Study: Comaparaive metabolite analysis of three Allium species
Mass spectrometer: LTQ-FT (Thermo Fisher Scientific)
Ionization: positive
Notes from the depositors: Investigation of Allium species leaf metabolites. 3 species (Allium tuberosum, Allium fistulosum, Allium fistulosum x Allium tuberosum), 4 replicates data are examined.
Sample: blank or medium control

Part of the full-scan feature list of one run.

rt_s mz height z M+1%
1458 195.088 2.1e4 - -
1458 464.130 1.5e4 - -
1458 378.043 9.8e3 - -
1460 428.045 1.6e4 - -
1460 610.303 1.3e4 - -
1462 282.101 4.1e4 - -
1462 208.082 1.8e4 - -
1462 358.061 1.1e4 - -
1464 1123.675 1.3e4 - -
1466 302.020 3.9e4 - -
1466 1495.674 1.8e4 - -
1466 578.310 1.6e4 - -
1466 612.288 1.2e4 - -
1466 810.345 9.3e3 - -
1467 190.071 1.9e4 - -
1467 568.190 1.1e4 - -
1469 224.014 2.1e4 - -
1469 269.809 1.5e4 - -
1469 1103.699 1.4e4 - -
1473 315.093 5.5e4 - -
1473 223.015 2.8e4 - -
1473 222.016 1.5e4 - -
1473 294.264 1.5e4 - -
1475 142.098 4.3e4 - -
1475 302.020 3.9e4 - -
1478 142.097 5.2e4 - -
1478 432.020 2.9e4 - -
1478 539.619 2.5e4 - -
1478 243.071 2.2e4 - -
1480 242.074 1.6e4 - -
1480 198.185 1.4e4 - -
1482 552.062 1.8e4 - -
1482 610.262 1.2e4 - -
1483 359.744 1.8e4 - -
1483 537.158 1.5e4 - -
1485 381.035 2.3e4 - -
1485 818.410 2.0e4 - -
1485 470.356 1.9e4 - -
1485 308.001 1.4e4 - -
1487 382.029 1.7e4 - -
